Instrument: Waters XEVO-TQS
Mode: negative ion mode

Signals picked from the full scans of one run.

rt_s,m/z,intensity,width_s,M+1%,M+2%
241,291.207,1.4e6,12,-,-
241,256.053,1.4e6,8,-,-
241,338.973,1.2e6,39,-,-
241,339.101,1.2e6,12,-,-
241,218.082,1.2e6,12,-,-
243,184.847,2.0e6,18,-,-
243,311.376,1.7e6,45,-,-
243,283.715,1.6e6,39,-,-
243,217.826,1.3e6,27,-,-
243,207.708,1.2e6,29,-,-
243,324.630,1.1e6,18,-,-
243,284.548,1.1e6,33,-,-
245,311.056,1.8e6,18,-,-
245,180.685,1.7e6,20,-,-
245,180.621,1.6e6,29,-,-
245,297.354,1.6e6,16,-,-
245,296.777,1.4e6,10,-,-
245,125.805,1.2e6,24,-,-
245,95.257,1.0e6,12,-,-
245,116.647,9.5e5,20,-,-
247,218.146,1.5e6,16,-,-
247,213.279,1.3e6,20,-,-
247,191.123,9.5e5,24,-,-
247,262.969,9.4e5,22,-,-
249,247.345,4.3e6,14,-,-
249,311.312,2.6e6,16,-,-
249,116.839,1.3e6,10,-,-
249,125.484,1.2e6,24,-,-
249,247.985,1.0e6,12,-,-
251,246.769,9.4e6,18,-,-
251,246.833,8.5e6,18,-,-
251,246.705,8.2e6,18,-,-
251,247.089,7.3e6,33,-,-
251,247.025,7.2e6,35,-,-
251,247.217,6.4e6,35,-,-
251,246.577,5.6e6,16,-,-
251,246.513,5.1e6,20,-,-
251,247.281,4.6e6,43,-,-
251,246.385,1.9e6,20,-,-
251,96.794,9.3e5,12,-,-
251,163.075,8.5e5,18,-,-
253,246.897,7.7e6,24,-,-
253,247.153,7.0e6,14,-,-
253,246.641,6.4e6,18,-,-
253,181.261,1.6e6,29,-,-
253,117.095,1.3e6,12,-,-
255,339.165,1.9e6,39,-,-
255,247.409,1.8e6,33,-,-
255,180.877,1.8e6,27,-,-
255,181.197,1.3e6,8,-,-
255,61.186,1.2e6,16,-,-
255,256.438,1.1e6,24,-,-
255,215.840,1.1e6,14,-,-
255,283.907,1.0e6,16,-,-
257,181.005,1.8e6,53,-,-
257,134.770,1.7e6,20,-,-
257,296.841,1.6e6,24,-,-
257,180.493,1.4e6,22,-,-
257,310.736,1.2e6,31,-,-
257,125.740,1.1e6,12,-,-
259,181.133,1.4e6,33,-,-
261,180.813,1.8e6,31,-,-
261,324.695,1.5e6,35,-,-
261,147.834,1.5e6,12,-,-
263,294.792,3.4e6,14,-,-
263,338.909,1.4e6,22,-,-
263,254.645,1.3e6,20,-,-
263,62.339,1.3e6,14,-,-
265,295.177,3.5e6,12,-,-
265,295.113,3.5e6,16,-,-
265,294.664,3.1e6,12,-,-
265,230.953,2.6e6,12,-,-
265,294.729,2.5e6,16,-,-
265,230.888,2.0e6,20,-,-
265,231.081,2.0e6,10,-,-
265,230.632,1.8e6,10,-,-
265,294.536,1.6e6,18,-,-
265,123.691,1.6e6,43,-,-
265,230.760,1.5e6,16,-,-
265,162.883,1.3e6,33,-,-
265,339.357,9.6e5,27,-,-
267,294.921,3.1e6,16,-,-
267,295.241,2.4e6,14,-,-
267,215.776,1.7e6,14,-,-
267,295.369,1.6e6,10,-,-
267,123.563,1.5e6,39,-,-
269,268.924,6.0e6,10,-,-
269,268.860,5.7e6,12,-,-
269,228.199,3.7e6,29,-,-
269,294.857,3.3e6,12,-,-
269,294.985,3.1e6,14,-,-
269,228.071,2.9e6,31,-,-
269,231.017,2.4e6,14,-,-
269,269.372,2.0e6,16,-,-
269,282.691,2.0e6,39,-,-
269,228.327,1.8e6,31,-,-
269,224.677,1.6e6,22,-,-
269,134.578,1.6e6,14,-,-
269,227.431,1.4e6,14,-,-
269,126.957,1.4e6,10,-,-
